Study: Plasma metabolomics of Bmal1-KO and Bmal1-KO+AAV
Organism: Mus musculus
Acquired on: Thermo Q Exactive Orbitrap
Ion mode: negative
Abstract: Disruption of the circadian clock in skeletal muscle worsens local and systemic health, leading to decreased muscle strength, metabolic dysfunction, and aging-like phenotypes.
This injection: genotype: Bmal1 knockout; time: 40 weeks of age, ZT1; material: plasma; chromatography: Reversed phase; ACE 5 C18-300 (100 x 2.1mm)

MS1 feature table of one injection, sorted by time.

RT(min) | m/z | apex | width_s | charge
16.30 | 425.162 | 1.6e5 | 6 | 1
16.30 | 143.035 | 9.3e4 | 21 | -
16.31 | 581.454 | 4.7e5 | 5 | 1
16.31 | 487.401 | 1.0e5 | 9 | 1
16.31 | 559.472 | 8.3e5 | 3 | 1
16.31 | 315.209 | 1.4e5 | 3 | 1
16.31 | 375.220 | 1.2e5 | 5 | -
16.33 | 309.279 | 2.6e5 | 6 | 1
16.33 | 461.363 | 1.9e5 | 8 | 1
16.33 | 486.398 | 2.5e5 | 20 | -
16.35 | 489.277 | 2.0e5 | 11 | -
16.38 | 283.264 | 9.1e5 | 9 | 1
16.38 | 157.087 | 9.3e4 | 127 | -
16.41 | 351.251 | 4.2e5 | 9 | 1
16.45 | 874.560 | 1.8e5 | 39 | 1
16.49 | 299.259 | 2.7e5 | 4 | 1
16.55 | 397.235 | 6.6e5 | 3 | 1
16.59 | 355.264 | 9.2e5 | 3 | 1
16.65 | 373.235 | 3.6e5 | 3 | 1
16.75 | 313.078 | 2.1e5 | 3 | 1
16.75 | 165.041 | 1.4e5 | 4 | -
16.82 | 894.547 | 1.6e5 | 27 | -
16.83 | 99.925 | 1.3e5 | 17 | -
16.86 | 473.363 | 1.0e5 | 4 | 1
16.86 | 159.102 | 1.2e5 | 42 | -
16.87 | 824.544 | 1.4e5 | 20 | 1
16.87 | 103.040 | 1.5e5 | 41 | -
16.87 | 117.056 | 1.5e5 | 41 | 1
16.91 | 373.236 | 2.3e5 | 3 | 1
16.91 | 399.251 | 2.4e5 | 2 | 1
16.92 | 187.134 | 1.1e5 | 42 | 1
16.93 | 173.118 | 2.9e5 | 126 | -
16.95 | 778.561 | 9.3e4 | 32 | -
16.96 | 145.087 | 1.9e5 | 42 | -
16.97 | 248.960 | 9.6e4 | 26 | -
16.98 | 157.012 | 5.2e5 | 23 | -
16.98 | 115.921 | 4.8e5 | 17 | 1
16.98 | 180.973 | 1.9e5 | 28 | -
16.99 | 852.575 | 3.5e5 | 35 | 1
16.99 | 805.577 | 3.3e5 | 94 | -
16.99 | 100.933 | 2.2e5 | 16 | -
16.99 | 129.976 | 9.4e4 | 24 | -
16.99 | 144.923 | 4.6e5 | 17 | -
16.99 | 465.304 | 2.7e5 | 6 | 1
16.99 | 117.929 | 2.2e5 | 17 | -
16.99 | 131.071 | 1.9e5 | 41 | -
16.99 | 142.996 | 9.7e4 | 26 | -
16.99 | 102.956 | 9.4e4 | 28 | -
17.00 | 579.390 | 1.5e5 | 2 | -
17.00 | 173.926 | 1.1e5 | 17 | -
17.01 | 109.040 | 5.7e5 | 1 | -
17.01 | 146.923 | 4.8e5 | 1 | -
17.01 | 102.948 | 4.5e5 | 1 | -
17.01 | 124.051 | 3.4e5 | 1 | -
17.01 | 145.051 | 2.8e5 | 11 | 1
17.01 | 136.051 | 2.8e5 | 2 | -
17.01 | 110.036 | 2.6e5 | 1 | -
17.01 | 192.928 | 2.6e5 | 5 | -
17.01 | 131.035 | 2.4e5 | 10 | 1
17.01 | 148.051 | 2.3e5 | 1 | -
17.01 | 120.057 | 2.2e5 | 1 | -
17.01 | 163.062 | 2.1e5 | 2 | -
17.01 | 107.025 | 2.0e5 | 1 | -
17.01 | 114.934 | 1.9e5 | 7 | -
17.01 | 134.036 | 1.9e5 | 2 | -
17.01 | 171.933 | 1.7e5 | 2 | -
17.01 | 133.052 | 1.6e5 | 1 | -
17.01 | 118.041 | 1.5e5 | 2 | -
17.01 | 157.051 | 1.4e5 | 1 | -
17.01 | 125.036 | 1.3e5 | 1 | -
17.01 | 145.931 | 1.2e5 | 1 | -
17.01 | 95.025 | 1.2e5 | 2 | -
17.01 | 149.046 | 1.1e5 | 1 | -
17.01 | 111.020 | 9.7e4 | 2 | -
17.01 | 175.062 | 9.3e4 | 1 | -
17.02 | 91.030 | 9.9e4 | 2 | -
17.02 | 90.009 | 5.9e5 | 2 | -
17.02 | 120.020 | 3.7e5 | 2 | 1
17.02 | 116.025 | 2.6e5 | 1 | 1
17.02 | 118.005 | 2.1e5 | 1 | -
17.02 | 93.009 | 1.9e5 | 2 | 1
17.02 | 89.014 | 1.8e5 | 2 | -
17.02 | 103.017 | 1.3e5 | 1 | 1
17.02 | 141.020 | 1.1e5 | 2 | -
17.02 | 124.015 | 1.1e5 | 1 | -
17.02 | 132.020 | 9.9e4 | 1 | -
17.02 | 100.999 | 9.7e4 | 1 | -
17.02 | 122.000 | 9.5e4 | 2 | 1
17.03 | 80.001 | 2.7e5 | 2 | -
17.12 | 73.016 | 3.4e5 | 8 | -
17.24 | 91.003 | 1.1e5 | 1 | -
